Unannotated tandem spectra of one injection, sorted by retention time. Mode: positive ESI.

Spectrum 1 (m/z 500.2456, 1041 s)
335.1717|100.0%
84.0799|23.4%
336.1555|23.0%
318.1449|21.9%
125.0713|19.5%
307.1778|17.7%
219.0855|14.9%
74.0632|12.8%
318.0849|7.4%

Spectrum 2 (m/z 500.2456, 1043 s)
335.1682|100.0%
192.0144|43.4%
125.0642|27.7%
159.1085|25.4%
183.0306|21.9%
205.0857|21.7%
318.1368|19.3%
255.1521|17.0%
139.0856|14.8%
307.1627|10.7%
252.0321|9.3%
282.6870|7.9%
191.1009|6.3%
336.1684|5.5%

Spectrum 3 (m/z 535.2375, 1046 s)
141.0593|100.0%
150.0908|77.9%
176.9926|54.4%
120.0411|34.8%
205.1299|28.1%
352.1636|14.5%
73.0412|13.8%
113.0629|8.5%

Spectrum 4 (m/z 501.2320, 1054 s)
336.1474|100.0%
177.1319|51.6%
125.0650|28.0%
113.0719|22.8%
150.0677|12.5%
308.1531|11.9%
128.0676|11.8%
272.1459|9.8%
250.1281|9.2%
252.0961|7.3%
280.0829|7.0%
110.0938|6.7%
151.0436|6.2%
185.1028|5.9%
390.0060|4.8%
250.0768|4.5%
247.1203|4.1%
262.1612|4.0%

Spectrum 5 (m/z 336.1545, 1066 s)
336.1514|100.0%
168.0648|61.3%
281.1955|57.5%
137.0307|55.7%
165.1256|46.1%
123.0816|44.5%
244.1066|39.4%
178.1017|27.9%
264.1199|23.6%
124.0603|20.6%
168.8339|17.9%
125.0642|14.8%
178.1420|5.1%
125.0313|5.1%

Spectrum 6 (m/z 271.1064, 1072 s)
211.0816|100.0%
126.0238|61.5%
193.0734|32.1%
169.0706|29.6%
239.0772|29.5%
105.0731|26.9%
146.0532|20.3%
221.0701|18.8%
239.7440|9.2%

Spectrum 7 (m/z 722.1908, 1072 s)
231.0735|100.0%
260.0986|28.0%
266.0670|27.5%
86.0606|24.1%
199.1375|13.0%
276.0853|9.3%
396.2462|9.3%
371.1092|9.1%
231.7747|8.2%
291.1000|7.2%
367.8800|5.2%
232.7478|5.1%

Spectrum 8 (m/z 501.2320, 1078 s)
336.1571|100.0%
114.1283|15.3%
89.0564|12.6%
337.1512|11.6%
220.0984|10.2%
215.1034|9.1%
274.1523|6.2%
125.0575|5.3%

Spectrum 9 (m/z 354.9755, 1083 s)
264.9797|100.0%
227.1068|42.9%
161.1138|38.9%
83.0876|37.2%
237.0542|19.3%
273.1190|17.9%
266.1884|11.1%
323.2455|6.2%
308.9716|4.8%
62.9673|4.7%

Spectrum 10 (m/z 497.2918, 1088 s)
215.1244|100.0%
55.0567|55.8%
144.0904|10.9%
313.1553|6.6%
309.9760|5.0%

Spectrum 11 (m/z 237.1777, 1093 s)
135.1147|100.0%
121.0971|39.3%
161.0562|32.9%
175.1078|32.4%
187.0697|31.2%
135.0774|30.7%
109.0955|29.7%
137.1021|27.9%
162.1514|24.4%
135.0460|23.0%
131.0853|22.4%
123.1122|21.5%
160.0875|18.4%
161.1277|14.2%
177.0530|13.4%
189.0713|13.3%
219.1753|11.9%
119.0805|11.0%

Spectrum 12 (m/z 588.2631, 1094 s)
336.1548|100.0%
423.1902|46.4%
231.0795|46.1%
137.0552|22.1%
248.0921|16.6%
571.1761|15.8%
317.1511|14.7%
70.0622|12.1%
318.1395|12.1%
124.0644|10.8%
130.1054|10.0%
125.0659|7.6%
109.0613|6.6%
270.1516|5.7%
424.1567|4.7%
425.2100|4.4%
423.5121|4.1%

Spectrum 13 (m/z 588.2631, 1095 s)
336.1541|100.0%
318.1470|83.0%
333.1475|32.9%
211.1434|15.9%
335.1606|14.1%
168.0678|14.1%
423.1848|14.0%
337.1598|9.8%
231.0710|5.4%
181.0584|4.3%

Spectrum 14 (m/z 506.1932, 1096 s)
70.0653|100.0%
168.0958|62.5%
168.0089|40.6%
85.0961|36.9%
184.0897|32.5%
292.0604|30.4%
176.0315|26.6%
144.0448|24.3%
245.0807|16.2%
380.3766|11.1%

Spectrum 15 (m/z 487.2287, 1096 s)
137.0331|100.0%
310.9088|25.8%
127.0279|14.7%
74.0561|14.0%
150.0862|10.3%
336.1470|5.8%

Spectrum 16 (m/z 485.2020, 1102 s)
120.0408|100.0%
268.0648|45.7%
124.0896|42.3%
282.0875|37.4%
172.0373|30.5%
148.0562|27.4%
256.1061|16.5%
160.1853|13.4%
98.0578|13.3%
121.1302|11.9%
153.0615|11.8%
181.0392|5.8%
172.8032|5.1%

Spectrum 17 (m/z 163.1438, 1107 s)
107.0840|100.0%
163.1448|30.8%
107.3515|11.5%
106.2176|7.2%

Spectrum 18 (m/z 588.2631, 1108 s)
336.1541|100.0%
318.1476|63.5%
423.1869|42.8%
124.0573|11.4%
85.0758|9.5%
339.4081|6.7%
277.1212|6.4%
125.0645|6.4%
137.0251|6.2%
102.0568|5.8%
112.0426|5.3%
252.0957|5.3%
395.1678|4.6%

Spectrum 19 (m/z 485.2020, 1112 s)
120.0442|100.0%
282.0871|17.1%
240.0743|11.8%
153.0616|11.3%
300.0938|9.2%
60.0792|8.7%
240.9895|8.4%
92.0470|6.5%
280.0989|5.9%
268.0974|5.1%
399.1195|4.2%

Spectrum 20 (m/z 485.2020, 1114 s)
120.0431|100.0%
153.0691|14.3%
268.0632|12.0%
240.0766|8.5%
172.0342|7.2%
92.0528|5.3%
183.0588|4.6%

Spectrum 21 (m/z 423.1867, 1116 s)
336.1526|100.0%
249.1336|15.8%
182.0864|12.0%
264.0410|11.3%
336.7827|9.2%
168.0748|8.3%
96.0382|8.1%
149.0701|7.2%
318.1365|7.2%
220.2047|7.1%

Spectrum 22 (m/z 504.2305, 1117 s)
319.1284|100.0%
125.0471|61.1%
152.0270|29.8%
255.0792|23.0%
241.0838|17.8%
338.0657|16.7%
123.1129|15.5%
151.1844|15.3%
177.0425|13.3%
198.0899|8.6%
119.0869|8.0%
230.2722|4.9%

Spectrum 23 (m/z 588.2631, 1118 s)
336.1558|100.0%
318.1453|46.8%
423.1814|36.1%
252.0953|11.9%
280.0790|9.5%
179.0660|9.0%
178.0813|8.6%
221.1251|8.1%
276.1288|8.0%
290.1483|7.7%
272.1334|7.3%
152.0544|6.9%
424.4724|6.9%
194.0896|6.6%
124.0631|6.4%
137.0313|5.6%
271.1284|5.4%
169.0567|5.0%

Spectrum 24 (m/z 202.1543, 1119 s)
61.0398|100.0%
93.0660|32.5%
145.0694|16.2%

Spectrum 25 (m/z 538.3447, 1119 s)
122.0590|100.0%
221.1250|49.7%
150.0508|39.9%
96.0406|26.8%
143.1182|25.1%
151.1198|24.0%
279.1202|21.5%
163.1182|20.0%
69.0674|18.6%
135.1238|14.4%
253.0521|9.2%
105.0660|8.7%
281.1551|6.5%

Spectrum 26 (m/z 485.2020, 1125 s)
120.0434|100.0%
240.0767|59.4%
153.0612|30.0%
253.0733|22.3%
82.0243|21.7%
346.1459|16.5%
163.0718|6.3%
202.0623|5.5%

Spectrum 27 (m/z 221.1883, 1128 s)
203.1752|100.0%
161.1363|37.2%
107.0826|34.3%
95.0853|26.6%
160.1127|14.1%
117.0695|11.6%
147.1112|9.9%
109.0934|5.6%

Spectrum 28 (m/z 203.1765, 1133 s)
61.0383|100.0%
97.9936|84.2%
62.0401|79.7%
58.0722|30.0%
109.0983|22.0%
161.1305|13.2%
121.0929|13.2%
147.1208|11.4%
129.0237|5.7%
196.1882|4.2%
119.0906|4.1%

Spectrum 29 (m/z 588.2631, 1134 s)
423.1924|100.0%
336.1576|52.0%
215.1199|28.1%
318.1492|27.2%
308.1534|23.7%
421.4282|16.4%
267.0018|16.0%
290.1537|10.6%
333.1410|8.0%
458.2161|7.6%
541.1597|5.3%
348.0887|4.6%

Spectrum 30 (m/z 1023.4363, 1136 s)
358.1337|100.0%
344.1205|64.8%
257.0776|44.5%
125.0674|42.7%
318.1461|29.0%
523.2173|28.4%
336.1474|26.4%
216.0598|20.2%
234.0661|16.7%
326.0606|9.7%
345.0087|8.0%
288.9347|6.8%
523.9008|6.7%
525.0110|6.4%
358.6549|4.9%

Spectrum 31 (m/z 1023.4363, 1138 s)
358.1357|100.0%
125.0649|35.8%
275.0827|23.1%
523.2086|16.7%
344.1395|6.6%
380.2316|5.3%
441.2130|4.9%
524.4227|4.6%
147.0489|4.4%
358.7536|4.3%
97.0741|4.2%

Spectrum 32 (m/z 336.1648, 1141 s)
168.0745|100.0%
206.0901|66.0%
252.0956|64.4%
318.1386|47.7%
160.1142|42.6%
95.0613|41.0%
234.0895|37.5%
123.0523|34.6%
124.0623|34.6%
148.0786|34.2%
122.0609|29.4%
272.1129|29.1%
95.0845|28.8%
136.0475|26.6%
125.0668|24.7%
137.0346|23.7%
175.1099|19.5%
215.1183|19.1%

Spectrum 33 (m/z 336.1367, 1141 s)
168.0777|100.0%
252.0926|98.2%
125.0698|84.3%
140.0752|46.4%
178.0944|31.0%
244.1125|29.8%
83.0462|27.9%
136.0453|26.7%
137.0329|24.1%
215.1108|22.3%
224.1009|20.2%
160.1084|19.1%
318.1501|18.8%
95.0616|17.8%
151.0455|17.1%
134.0935|16.5%
176.1020|16.3%
81.0424|15.2%

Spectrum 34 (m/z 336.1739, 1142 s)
125.0685|100.0%
124.0610|54.5%
168.0747|50.2%
137.0351|39.0%
280.0925|36.7%
252.0894|33.0%
123.0750|30.3%
136.0435|19.9%
234.0993|19.7%
285.1049|16.6%
169.0569|16.3%
151.0485|12.0%
82.0500|11.3%
204.1005|10.1%
153.0612|10.0%
97.0778|9.3%
149.0701|7.8%
236.1646|7.6%

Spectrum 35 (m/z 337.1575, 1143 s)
337.1581|100.0%
125.0705|62.6%
136.0513|46.7%
259.1141|41.5%
244.1048|37.6%
318.1447|29.5%
151.0487|25.1%
319.1516|23.1%
253.0932|21.5%
192.1190|15.9%
123.0774|15.4%
56.0508|15.0%
231.1103|13.9%
216.1124|13.4%
124.8664|13.0%
168.0768|12.4%
252.0878|12.4%
151.0834|10.8%

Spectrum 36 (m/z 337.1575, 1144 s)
125.0695|100.0%
136.0481|88.0%
318.1362|78.3%
241.1342|70.5%
244.1130|66.3%
154.0618|60.6%
138.0730|57.1%
253.1046|55.3%
97.0706|49.6%
179.0580|48.8%
265.1698|46.2%
177.1368|38.1%
169.0687|32.9%
126.0698|32.0%
319.1534|31.9%
137.0347|28.1%
187.1240|22.7%
207.0615|16.0%

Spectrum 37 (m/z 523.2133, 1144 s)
125.0714|100.0%
172.0340|47.9%
276.1015|38.2%
344.1182|28.6%
358.1330|22.6%
86.0940|18.8%
248.0912|15.3%
234.0673|14.8%
468.2973|12.8%
302.1079|11.1%
187.0574|10.7%
336.1553|8.2%
346.4040|7.7%
147.0394|7.5%
340.1130|7.3%
344.9492|6.8%
330.0840|4.5%

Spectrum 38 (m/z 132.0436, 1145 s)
132.0423|100.0%
104.0459|25.2%

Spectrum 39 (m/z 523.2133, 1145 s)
125.0676|100.0%
344.1145|62.9%
358.1351|40.1%
220.0876|28.4%
169.1097|23.6%
257.0921|19.7%
91.0537|13.8%
210.0438|13.3%
147.0546|11.7%
523.2086|9.7%
420.2052|8.7%
336.1626|8.6%
187.0631|6.8%
332.1810|6.0%
230.0804|5.0%
154.0499|5.0%

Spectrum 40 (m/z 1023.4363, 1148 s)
358.1312|100.0%
523.2189|70.8%
340.1351|42.9%
359.1544|34.7%
551.1675|12.3%
344.1171|11.6%
696.0549|8.7%
460.1567|8.7%
83.0584|8.0%
465.8244|6.1%
187.0600|5.8%
358.0516|5.8%
523.3179|5.8%

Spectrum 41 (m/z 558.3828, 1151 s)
100.1102|100.0%
201.1580|15.5%
229.1556|12.5%
185.1218|10.7%
157.1319|9.8%
224.1457|9.4%
173.0774|9.1%
247.1640|8.9%
395.2679|8.2%
423.2400|4.5%
119.0792|4.5%

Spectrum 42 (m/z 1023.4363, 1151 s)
358.1326|100.0%
147.0492|26.2%
550.1395|16.2%
523.3174|10.8%
242.9680|6.9%
340.1118|5.5%

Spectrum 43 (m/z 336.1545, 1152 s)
336.1507|100.0%
168.0737|61.4%
252.1004|31.3%
169.0542|24.6%
94.0602|16.6%
167.0751|15.1%
123.0580|14.7%
151.0871|14.6%
112.1074|12.7%
178.0941|12.2%
108.0763|10.4%
187.1092|9.5%
230.1285|9.2%
179.0620|8.2%
124.0588|8.2%
213.0847|7.0%
168.9455|3.4%

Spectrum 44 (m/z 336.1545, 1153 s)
336.1570|100.0%
318.1320|24.7%
132.0771|19.3%
177.0840|15.2%
136.0535|10.7%
252.0874|9.9%
56.0475|8.0%
169.0569|6.4%
135.0895|6.2%
125.0656|5.9%
206.0880|5.7%
247.1360|5.4%
263.1914|4.6%
277.1095|2.2%
235.2441|1.9%
308.1811|1.5%
232.2277|1.4%

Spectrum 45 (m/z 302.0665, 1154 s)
285.0311|100.0%
160.0990|19.0%
270.0140|11.7%
238.2158|8.4%
128.0119|6.9%
302.0652|5.8%
242.0148|5.4%
128.0308|4.2%

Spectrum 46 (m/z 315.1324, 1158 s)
255.1047|100.0%
272.1037|54.2%
172.0760|41.2%
252.0891|18.4%
132.0920|9.5%
190.0506|6.5%
206.0913|4.5%

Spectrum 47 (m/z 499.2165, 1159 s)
176.0657|100.0%
120.0425|70.3%
336.1573|54.2%
238.1476|46.1%
245.0941|43.1%
254.0963|36.9%
243.0655|28.7%
264.1304|24.8%
381.4579|20.6%
69.0417|19.9%
161.0462|18.1%
126.0465|14.8%
347.9415|14.0%
195.0722|10.9%
286.1164|10.2%
257.9465|9.9%
167.0729|8.2%
146.0565|7.7%

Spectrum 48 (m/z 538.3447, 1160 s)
122.0586|100.0%
173.1257|93.2%
221.1198|64.6%
151.1477|58.7%
201.1646|57.2%
67.0520|50.0%
130.0566|41.2%
145.1010|36.6%
149.0950|33.7%
96.0414|30.3%
121.0734|29.4%
313.1147|27.0%
83.0883|26.1%
105.0670|25.2%
72.0816|24.7%
79.0536|24.3%
150.0507|21.9%
236.1908|18.5%

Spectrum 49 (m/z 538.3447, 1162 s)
150.0538|100.0%
254.2149|51.0%
122.0580|44.9%
236.2032|41.9%
97.0984|24.8%
131.0874|22.9%
159.1161|22.6%
145.1005|21.6%
167.0841|18.7%
221.1232|11.3%
219.1835|10.6%
95.0681|8.3%
151.1486|8.0%
81.0665|6.8%
204.1010|6.8%
314.2054|6.6%
143.1163|4.5%

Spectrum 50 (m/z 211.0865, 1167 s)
211.0834|100.0%
153.0645|45.6%
125.1255|30.6%
169.0823|9.7%
184.7742|8.9%

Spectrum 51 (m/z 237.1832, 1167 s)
95.0873|100.0%
219.1788|72.6%
133.0983|42.6%
157.1021|37.2%
109.0991|22.5%
204.1443|16.3%
109.1240|8.2%

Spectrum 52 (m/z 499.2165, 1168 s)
120.0430|100.0%
176.0697|85.3%
456.1794|35.5%
245.0900|34.1%
92.0486|33.5%
186.1341|32.7%
223.0994|25.2%
126.0525|21.9%
55.0186|17.7%
466.1826|17.3%
226.0978|15.0%
243.0797|10.6%
336.1629|10.0%
314.1086|9.9%
196.0165|9.3%
479.8990|8.5%
181.0697|8.4%
185.0625|7.6%

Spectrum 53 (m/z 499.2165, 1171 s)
120.0430|100.0%
176.0668|51.0%
126.0490|50.5%
467.0627|47.8%
241.0825|46.3%
201.0714|38.7%
314.1052|33.7%
481.2012|33.5%
146.0581|31.9%
170.9049|30.6%
188.0497|30.5%
167.0794|28.4%
155.0954|28.4%
161.0535|24.8%
212.0807|12.2%
286.1129|12.2%
285.0842|10.2%
195.0797|9.2%

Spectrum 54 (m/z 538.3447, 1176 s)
122.0592|100.0%
141.0883|38.3%
236.2040|36.0%
167.0981|33.7%
318.0744|25.9%
71.0720|22.0%
267.1332|14.7%
107.0812|11.4%
221.1197|11.3%
253.1942|9.6%
219.1700|8.6%
72.0806|6.1%
123.0629|5.5%

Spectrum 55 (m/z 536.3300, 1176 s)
95.0808|100.0%
122.0562|84.4%
150.0493|76.1%
252.1921|72.2%
149.1317|54.5%
451.1891|48.1%
235.1593|46.6%
109.0994|46.1%
266.0901|41.6%
175.1065|32.6%
324.2143|27.3%
199.1402|26.9%
189.1600|25.8%
325.9136|25.7%
283.1193|23.9%
86.0564|20.0%
111.0438|19.3%
118.0853|18.8%

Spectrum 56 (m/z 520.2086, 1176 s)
204.0635|100.0%
268.1052|55.5%
256.0936|36.6%
168.0968|26.3%
102.0549|25.3%
344.1113|25.0%
95.0853|17.9%
176.0611|17.9%
394.2055|13.0%
344.1848|11.9%
212.0361|9.5%
172.0326|9.4%
274.1013|6.3%
159.0719|5.9%
133.0645|5.6%
320.1659|5.5%
256.2969|5.2%
190.0451|4.0%

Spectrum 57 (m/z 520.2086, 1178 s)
204.0664|100.0%
168.1011|36.7%
172.0354|28.6%
144.0474|25.9%
175.0702|23.2%
106.0635|22.2%
238.1030|18.4%
274.1018|16.1%
242.0693|14.4%
218.0579|13.6%
288.1770|12.3%
84.0522|11.2%
268.0946|10.6%
132.0744|10.5%
92.0409|7.9%
133.0865|7.2%
237.1707|7.1%
190.0436|6.8%

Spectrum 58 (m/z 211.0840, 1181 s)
169.0771|100.0%
193.0742|55.8%
105.0671|18.0%

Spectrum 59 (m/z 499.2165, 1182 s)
120.0429|100.0%
176.0677|71.9%
65.0382|70.6%
161.1382|49.0%
245.0862|40.8%
227.0986|35.9%
255.1102|35.7%
176.1136|34.5%
382.1224|28.4%
167.0815|27.8%
168.0821|27.7%
270.1062|27.2%
202.0509|25.8%
314.1166|24.4%
456.1788|23.3%
482.0587|15.2%
139.0472|13.9%
126.0599|12.9%

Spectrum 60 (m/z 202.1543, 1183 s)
61.0403|100.0%
98.9681|44.4%
61.2596|5.4%
180.1781|4.7%

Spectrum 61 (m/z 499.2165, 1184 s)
120.0435|100.0%
133.0383|45.5%
467.1828|34.6%
215.0706|27.4%
226.0898|26.9%
176.0708|24.5%
146.0495|16.2%
481.1783|14.1%
202.0571|14.1%
358.0861|12.1%
161.0345|10.9%
347.1185|9.5%
172.0357|7.1%
161.1247|7.1%
441.1445|6.4%
120.8425|5.6%
167.0734|5.0%
215.0179|4.3%

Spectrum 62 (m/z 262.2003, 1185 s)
149.1275|100.0%
109.0960|86.6%
93.0674|65.1%
209.1461|61.6%
125.0963|54.1%
139.0667|50.4%
95.0782|40.3%
109.0630|39.3%
55.0502|36.1%
163.1526|26.6%
76.0415|26.2%
81.0651|26.0%
107.0837|25.7%
153.0898|22.8%
169.0815|20.3%
165.1371|5.3%

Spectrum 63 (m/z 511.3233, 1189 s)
267.1511|100.0%
161.0992|12.1%
501.0363|11.1%
127.0354|9.9%
492.3961|7.0%

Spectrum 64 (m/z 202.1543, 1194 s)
61.0392|100.0%
105.8377|17.1%
147.1170|12.3%
104.4202|5.3%
61.5950|4.8%

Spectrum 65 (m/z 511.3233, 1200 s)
267.1581|100.0%
229.1383|32.4%
121.0584|22.9%
266.2208|14.1%
266.1696|10.3%
70.0672|5.2%

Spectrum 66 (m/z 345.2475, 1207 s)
173.1661|100.0%
130.0863|83.7%
84.0784|44.9%
153.0617|29.6%
173.0848|28.4%
199.1412|22.6%
136.1209|21.8%
130.1559|21.0%
110.0074|19.2%
172.9547|15.7%
279.1600|13.1%
127.0842|12.7%
155.0873|9.0%
87.0122|4.7%
129.1015|4.4%

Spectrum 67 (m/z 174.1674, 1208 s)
174.1676|100.0%
57.0705|32.1%
71.0848|15.8%
72.0880|12.7%
61.0379|7.7%

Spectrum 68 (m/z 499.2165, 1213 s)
168.0721|100.0%
334.1442|29.2%
140.0778|20.5%
248.1329|15.3%
306.1394|6.3%
205.0479|5.6%
121.0654|4.8%
161.0936|4.7%

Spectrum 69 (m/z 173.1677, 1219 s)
71.0858|100.0%
57.0718|69.2%
61.0399|45.4%
130.1563|25.9%

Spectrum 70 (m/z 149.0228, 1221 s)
149.0252|100.0%
121.0276|74.8%
93.0307|35.7%
140.0392|6.6%
121.9464|4.3%

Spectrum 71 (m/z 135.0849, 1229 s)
107.0851|100.0%
91.0533|72.5%
105.0708|15.0%

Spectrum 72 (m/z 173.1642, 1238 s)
71.0852|100.0%
173.1607|85.1%
61.0395|51.0%
57.0704|50.2%
130.1575|29.5%

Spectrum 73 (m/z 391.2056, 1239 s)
173.1634|100.0%
157.9709|28.9%
356.2466|21.5%
171.0977|20.1%
219.0431|17.7%

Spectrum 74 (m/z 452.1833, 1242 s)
267.0743|100.0%
239.0802|29.1%
216.1173|18.6%
268.0217|8.0%
209.0563|5.3%

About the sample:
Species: Streptomyces sp.
Mass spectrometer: 6530A Q-TOF LC/MS
Preparation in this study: Bacterial extracts at 300 ng/uL, 2 uL injection, reverse phase C18 LC, positive electrospray ionization on an Agilent 6530A Q-TOF.
Data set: Mexican Actinobacterial Isolates
Accession: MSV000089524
